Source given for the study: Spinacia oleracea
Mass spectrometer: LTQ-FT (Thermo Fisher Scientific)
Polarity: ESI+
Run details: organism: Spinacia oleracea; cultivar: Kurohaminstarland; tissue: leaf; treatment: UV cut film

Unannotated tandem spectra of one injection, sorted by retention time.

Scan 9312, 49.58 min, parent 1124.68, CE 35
mass/charge,Height
864.49,39
995.61,84
1038.58,67
1065.74,288
1066.55,999
1067.58,93
1096.59,41
1105.80,49
1106.62,277

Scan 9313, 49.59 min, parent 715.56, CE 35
mass/charge,Height
317.32,785
447.90,605
477.15,484
535.61,479
574.54,761
595.40,689
617.49,989
635.73,688
651.97,999
697.50,915

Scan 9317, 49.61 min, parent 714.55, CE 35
mass/charge,Height
335.80,76
503.33,43
516.53,42
534.16,128
573.38,174
616.71,43
658.08,34
696.34,999
697.13,41

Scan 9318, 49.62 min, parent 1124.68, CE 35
mass/charge,Height
864.49,37
995.56,91
1038.56,73
1065.66,266
1066.56,999
1067.57,93
1096.58,44
1106.01,113
1106.63,245

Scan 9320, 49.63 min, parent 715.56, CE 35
mass/charge,Height
246.47,360
307.46,400
328.22,905
331.76,553
500.19,737
534.47,347
574.20,669
613.37,347
617.47,999
640.59,453

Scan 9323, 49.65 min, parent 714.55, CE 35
mass/charge,Height
346.98,48
394.59,71
471.35,74
504.32,45
516.46,77
534.46,90
573.53,557
602.23,53
695.23,52
696.33,999

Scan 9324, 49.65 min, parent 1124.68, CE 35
mass/charge,Height
864.47,37
995.56,88
1038.62,69
1065.66,391
1066.57,999
1067.55,87
1096.55,46
1105.59,63
1106.57,258

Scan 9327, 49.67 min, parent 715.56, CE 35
mass/charge,Height
265.33,153
291.61,388
503.35,413
553.44,443
572.38,196
574.35,856
595.17,225
617.33,999
627.47,140
697.44,575

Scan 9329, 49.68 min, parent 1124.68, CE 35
mass/charge,Height
864.52,37
995.59,92
1038.56,65
1065.65,293
1066.59,999
1067.55,77
1096.63,35
1105.76,68
1106.57,260

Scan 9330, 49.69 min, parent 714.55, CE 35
mass/charge,Height
295.07,377
331.21,122
440.64,83
458.09,86
534.85,76
573.41,662
599.18,164
605.21,78
624.60,134
696.35,999

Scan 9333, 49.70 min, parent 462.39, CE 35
mass/charge,Height
151.11,999
168.13,678
445.27,76

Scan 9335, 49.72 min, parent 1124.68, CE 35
mass/charge,Height
864.64,31
995.58,79
1038.59,58
1065.51,215
1066.51,999
1067.54,77
1105.71,47
1106.59,273
